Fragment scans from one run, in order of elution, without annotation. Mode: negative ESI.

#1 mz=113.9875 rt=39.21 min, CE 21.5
[68.0452,0.07],[68.9942,0.98],[69.9976,1.00],[76.8909,0.08],[97.9298,0.68],
[113.9875,0.23]

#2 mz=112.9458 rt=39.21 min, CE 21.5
[68.9942,1.00]

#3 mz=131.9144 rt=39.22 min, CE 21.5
[70.9544,0.06],[99.9243,0.17],[100.9322,0.08],[115.9193,1.00]

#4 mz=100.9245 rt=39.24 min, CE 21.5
[54.0495,0.01],[70.0419,0.05],[70.0463,0.05],[83.9295,0.01],[100.9245,1.00]

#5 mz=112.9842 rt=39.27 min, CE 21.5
[68.9942,1.00],[112.9842,0.10]

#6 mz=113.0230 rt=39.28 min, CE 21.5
[68.9942,1.00]

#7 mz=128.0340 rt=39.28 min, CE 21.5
[70.7888,0.77],[85.3709,0.14],[92.7062,0.14],[99.3465,0.14],[128.0339,1.00]

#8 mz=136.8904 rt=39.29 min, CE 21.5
[93.0329,0.07],[93.0443,0.02],[136.8904,1.00]

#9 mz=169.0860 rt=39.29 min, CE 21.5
[71.0487,0.10],[105.9177,0.07],[125.0957,1.00],[134.8936,0.33],[161.8549,0.08],
[169.0858,0.36]

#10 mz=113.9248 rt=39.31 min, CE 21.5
[68.9942,0.13],[69.9975,0.16],[97.9300,0.08],[113.9248,1.00]

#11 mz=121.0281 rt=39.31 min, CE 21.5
[55.2008,0.06],[60.8164,0.05],[61.5132,0.05],[62.8548,0.06],[66.6052,0.05],
[71.1306,0.12],[71.1343,0.16],[86.8904,0.05],[121.0280,1.00]

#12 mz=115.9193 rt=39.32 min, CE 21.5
[70.5024,0.03],[99.9242,0.10],[115.9193,1.00]

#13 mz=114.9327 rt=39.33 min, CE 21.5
[68.9941,0.06],[97.9298,0.08],[99.9243,0.67],[114.9327,1.00]

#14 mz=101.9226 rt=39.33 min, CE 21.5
[99.9243,1.00],[101.9225,0.40]

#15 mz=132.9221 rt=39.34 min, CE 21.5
[100.9322,0.07],[115.9193,1.00],[132.9221,0.20]

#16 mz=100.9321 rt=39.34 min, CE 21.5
[92.9584,0.01],[100.9321,1.00]

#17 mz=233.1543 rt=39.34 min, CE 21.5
[53.0462,0.02],[57.0210,0.02],[126.9036,0.02],[188.9416,0.04],[233.1542,1.00]

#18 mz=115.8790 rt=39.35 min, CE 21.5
[99.9243,1.00],[115.8801,0.06]

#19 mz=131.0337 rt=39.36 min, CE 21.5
[76.1040,0.06],[76.9686,0.07],[84.0237,0.06],[87.0436,0.38],[98.9381,0.09],
[99.9243,0.64],[103.9041,0.08],[113.9248,1.00],[131.0339,0.12]

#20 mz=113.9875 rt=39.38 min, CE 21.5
[68.9942,1.00],[69.9976,0.86],[97.9298,0.57],[103.0079,0.08],[113.9877,0.17]

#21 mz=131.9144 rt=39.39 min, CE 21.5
[70.9551,0.05],[99.9243,0.15],[100.9320,0.06],[115.9193,1.00]

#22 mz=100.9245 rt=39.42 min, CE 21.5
[69.9603,0.13],[82.0468,0.01],[83.9291,0.01],[100.9245,1.00]

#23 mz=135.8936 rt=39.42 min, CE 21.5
[67.0682,0.07],[69.6996,0.46],[69.7040,0.43],[97.2684,0.07],[99.9241,0.08],
[135.8935,1.00]

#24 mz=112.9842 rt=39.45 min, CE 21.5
[68.9942,1.00],[112.9842,0.10]

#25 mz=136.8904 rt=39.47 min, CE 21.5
[93.0330,0.09],[102.1280,0.02],[105.1066,0.02],[136.8905,1.00]

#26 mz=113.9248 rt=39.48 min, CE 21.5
[54.9973,0.01],[62.9835,0.01],[68.9941,0.18],[69.9975,0.14],[82.1005,0.01],
[82.9539,0.02],[97.9298,0.12],[113.9248,1.00]

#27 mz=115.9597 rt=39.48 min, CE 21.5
[99.9243,1.00],[115.9610,0.08]

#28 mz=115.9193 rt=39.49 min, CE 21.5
[99.9243,0.10],[115.9193,1.00]

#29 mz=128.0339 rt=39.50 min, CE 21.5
[51.9429,0.09],[53.0016,0.13],[99.9243,0.22],[128.0338,1.00]

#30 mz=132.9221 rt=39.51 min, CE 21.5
[100.9322,0.07],[115.9193,1.00],[116.9195,0.05],[132.9221,0.20]

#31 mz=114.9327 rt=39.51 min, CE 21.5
[68.9942,0.08],[97.9300,0.10],[99.9243,0.76],[114.9327,1.00]

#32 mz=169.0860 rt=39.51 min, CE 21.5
[71.0484,0.16],[90.9558,0.10],[125.0956,1.00],[134.8931,0.32],[169.0857,0.36]

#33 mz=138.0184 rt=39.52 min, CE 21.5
[71.1261,0.08],[71.1324,0.21],[71.1357,0.12],[78.4550,0.07],[108.0200,0.08],
[138.0184,1.00]

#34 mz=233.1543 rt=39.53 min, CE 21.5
[74.9182,0.02],[188.9427,0.04],[214.8609,0.02],[233.1543,1.00]

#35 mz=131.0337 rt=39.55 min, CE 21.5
[87.0437,0.16],[98.9373,0.08],[99.9242,0.74],[99.9522,0.06],[113.9248,1.00],
[131.0341,0.12]

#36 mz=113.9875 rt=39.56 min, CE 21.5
[68.9942,1.00],[69.9976,0.86],[70.0283,0.08],[70.9832,0.06],[70.9874,0.13],
[97.9297,0.28],[113.9874,0.22]

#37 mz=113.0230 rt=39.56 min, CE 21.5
[68.9942,1.00]

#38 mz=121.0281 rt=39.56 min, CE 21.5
[81.0393,0.04],[94.0285,0.06],[115.0999,0.04],[121.0281,1.00]

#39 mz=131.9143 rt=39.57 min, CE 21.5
[70.9556,0.06],[99.9242,0.17],[100.9321,0.08],[115.9193,1.00]

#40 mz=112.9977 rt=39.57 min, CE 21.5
[68.9942,1.00]

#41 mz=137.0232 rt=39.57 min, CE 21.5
[69.9819,0.13],[93.0330,1.00],[93.0443,0.28],[108.9701,0.16],[137.0229,0.63]

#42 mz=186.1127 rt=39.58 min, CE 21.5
[125.0958,1.00],[142.8961,0.13],[158.8917,0.13],[172.0045,0.09],[175.9919,0.08],
[186.1129,0.93]

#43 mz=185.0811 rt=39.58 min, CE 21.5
[140.8990,0.25],[141.0908,1.00],[156.8940,0.45],[169.8980,0.12],[185.0811,0.51]

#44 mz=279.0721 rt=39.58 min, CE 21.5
[59.3878,0.11],[70.2163,1.00],[78.4046,0.13],[85.7791,0.11],[97.2665,0.15],
[100.1659,0.11],[129.0181,0.25],[142.2690,0.11],[253.1827,0.13]

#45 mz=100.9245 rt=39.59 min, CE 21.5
[57.0329,0.01],[71.0234,0.05],[83.9292,0.01],[100.9245,1.00]

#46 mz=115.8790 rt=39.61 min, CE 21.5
[99.9242,1.00],[115.8770,0.08]

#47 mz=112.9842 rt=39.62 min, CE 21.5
[68.9942,1.00],[112.9842,0.10]

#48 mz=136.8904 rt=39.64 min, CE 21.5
[53.0109,0.02],[55.9297,0.02],[86.8893,0.02],[93.0331,0.09],[93.0441,0.02],
[136.8904,1.00]

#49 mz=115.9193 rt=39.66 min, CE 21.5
[71.1559,0.01],[99.9242,0.11],[115.9193,1.00]

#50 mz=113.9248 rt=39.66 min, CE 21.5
[64.0374,0.01],[65.0701,0.01],[68.9941,0.18],[69.9976,0.15],[97.9297,0.09],
[113.9248,1.00]

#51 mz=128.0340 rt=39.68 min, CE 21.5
[74.0500,0.17],[99.9240,0.14],[105.9651,0.14],[128.0341,1.00]

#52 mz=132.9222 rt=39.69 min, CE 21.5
[100.9320,0.07],[115.9193,1.00],[116.9195,0.05],[132.9221,0.19]

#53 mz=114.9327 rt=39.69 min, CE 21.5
[68.9942,0.09],[97.9299,0.10],[99.9243,0.73],[114.9326,1.00]

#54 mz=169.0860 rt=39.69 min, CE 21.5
[72.0420,0.08],[74.9052,0.08],[125.0596,0.08],[125.0958,1.00],[134.8933,0.23],
[159.1304,0.09],[169.0858,0.25]

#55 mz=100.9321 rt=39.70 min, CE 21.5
[69.9462,0.06],[100.9321,1.00]

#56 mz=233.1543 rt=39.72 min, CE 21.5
[66.7963,0.02],[70.3223,0.15],[70.6985,0.02],[83.0487,0.03],[84.5082,0.02],
[88.4887,0.02],[106.4162,0.02],[139.3628,0.02],[158.3769,0.02],[160.6435,0.02],
[188.9420,0.04],[233.1542,1.00]

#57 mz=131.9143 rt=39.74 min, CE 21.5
[99.9244,0.16],[100.9322,0.05],[115.9193,1.00]

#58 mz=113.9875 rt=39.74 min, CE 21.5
[66.9285,0.07],[68.9942,1.00],[69.9976,0.80],[97.9300,0.60],[97.9748,0.08],
[103.8850,0.08],[113.9877,0.24]

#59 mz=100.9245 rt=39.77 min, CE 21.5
[66.9975,0.01],[71.0193,0.02],[71.0235,0.03],[100.9245,1.00]

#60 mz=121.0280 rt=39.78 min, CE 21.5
[51.9284,0.06],[86.0210,0.07],[121.0281,1.00]

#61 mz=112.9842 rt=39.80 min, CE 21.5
[68.9942,1.00],[112.9841,0.10]

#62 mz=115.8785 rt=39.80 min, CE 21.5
[99.9242,1.00],[115.8778,0.06]

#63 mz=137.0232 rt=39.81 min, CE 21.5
[93.0330,1.00],[93.0443,0.45],[95.0271,0.22],[119.8923,0.23],[137.0233,0.76]

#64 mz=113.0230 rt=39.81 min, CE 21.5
[68.9942,1.00]

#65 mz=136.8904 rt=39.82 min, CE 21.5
[93.0328,0.13],[93.0440,0.05],[136.8904,1.00]

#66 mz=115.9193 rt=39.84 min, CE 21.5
[71.1532,0.01],[99.9243,0.10],[115.9193,1.00]

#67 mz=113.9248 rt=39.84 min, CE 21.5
[50.9606,0.01],[68.9942,0.17],[69.9975,0.14],[85.9239,0.01],[97.9298,0.09],
[106.8679,0.01],[107.0676,0.01],[113.9248,1.00]

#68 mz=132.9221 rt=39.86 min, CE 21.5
[100.9320,0.06],[115.9193,1.00],[116.9194,0.05],[132.9221,0.20]

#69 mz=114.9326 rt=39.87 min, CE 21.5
[68.9942,0.08],[97.9298,0.08],[99.9243,0.76],[114.9327,1.00]

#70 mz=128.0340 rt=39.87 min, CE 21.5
[53.1543,0.20],[53.1812,0.19],[55.6538,0.17],[56.5953,0.17],[58.2533,0.17],
[58.4206,0.19],[59.2406,0.21],[62.2329,0.18],[71.1309,0.81],[71.1347,0.44],
[71.6795,0.17],[89.5802,0.19],[100.8069,0.21],[128.0340,1.00]

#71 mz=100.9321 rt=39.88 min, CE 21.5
[69.9470,0.06],[83.9293,0.01],[100.9321,1.00]

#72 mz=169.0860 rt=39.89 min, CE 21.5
[52.0828,0.08],[88.0718,0.08],[97.0645,0.11],[125.0958,1.00],[134.8933,0.17],
[138.0507,0.08],[169.0862,0.25]

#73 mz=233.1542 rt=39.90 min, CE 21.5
[50.0762,0.02],[71.1007,0.09],[78.1079,0.02],[104.9494,0.02],[188.9419,0.03],
[229.8867,0.02],[233.1541,1.00]

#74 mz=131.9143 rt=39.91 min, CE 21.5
[70.9542,0.06],[99.9242,0.16],[100.9320,0.05],[115.9193,1.00]

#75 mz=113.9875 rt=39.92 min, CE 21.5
[68.9942,1.00],[69.9975,0.66],[97.9299,0.59],[113.9872,0.11]

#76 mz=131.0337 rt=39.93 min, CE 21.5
[57.8950,0.06],[85.0646,0.08],[87.0437,0.25],[92.9670,0.06],[99.9242,0.84],
[113.9248,1.00],[131.0336,0.16]

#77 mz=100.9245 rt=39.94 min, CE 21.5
[50.9103,0.01],[67.8908,0.01],[95.0959,0.01],[100.9245,1.00]

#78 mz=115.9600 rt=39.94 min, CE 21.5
[99.9242,1.00],[115.9613,0.07]

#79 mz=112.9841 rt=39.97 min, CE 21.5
[68.9942,1.00],[112.9842,0.10]

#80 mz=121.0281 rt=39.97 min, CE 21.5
[70.2263,0.05],[70.4614,0.31],[73.3910,0.05],[115.7949,0.05],[121.0281,1.00]

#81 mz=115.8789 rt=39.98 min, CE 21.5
[70.2703,0.22],[99.9243,1.00]

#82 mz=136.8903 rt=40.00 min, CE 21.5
[71.8931,0.03],[93.0330,0.07],[93.0440,0.05],[136.8904,1.00]

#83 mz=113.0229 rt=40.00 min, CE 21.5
[68.9942,1.00]

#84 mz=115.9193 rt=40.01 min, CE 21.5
[71.1543,0.02],[99.9243,0.10],[115.9193,1.00]

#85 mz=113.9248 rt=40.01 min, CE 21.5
[68.9942,0.20],[69.9976,0.18],[76.9630,0.01],[97.9300,0.09],[113.9248,1.00]

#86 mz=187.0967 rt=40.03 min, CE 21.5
[98.9378,0.07],[113.9248,0.32],[125.0957,0.48],[142.9277,0.08],[143.8982,0.09],
[159.8930,0.11],[187.0970,1.00]

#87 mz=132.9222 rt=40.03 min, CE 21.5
[100.9321,0.08],[115.9193,1.00],[132.9221,0.20]

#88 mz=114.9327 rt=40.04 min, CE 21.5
[68.9942,0.06],[97.9299,0.08],[99.9242,0.65],[114.9327,1.00]

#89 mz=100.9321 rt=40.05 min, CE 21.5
[83.9291,0.01],[100.9321,1.00]

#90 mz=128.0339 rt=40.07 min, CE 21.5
[68.7092,0.10],[69.6986,0.29],[69.7026,1.00],[69.9553,0.10],[99.9244,0.12],
[128.0337,0.58]

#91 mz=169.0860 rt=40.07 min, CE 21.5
[125.0957,1.00],[147.1798,0.08],[148.9912,0.09],[169.0860,0.41]

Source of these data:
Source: Solanum lycopersicum
Mass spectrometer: Thermo Q Exactive Plus Orbitrap
Preparation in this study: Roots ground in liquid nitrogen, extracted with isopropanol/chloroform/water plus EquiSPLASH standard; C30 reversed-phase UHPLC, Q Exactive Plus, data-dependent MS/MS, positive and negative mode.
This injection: strain: Moneymaker; extract: isopropanol/chloroform/methanol lipid extraction; method: C30 reversed phase, negative mode; treatment: hypoxia (48 h waterlogging); material: roots
Project: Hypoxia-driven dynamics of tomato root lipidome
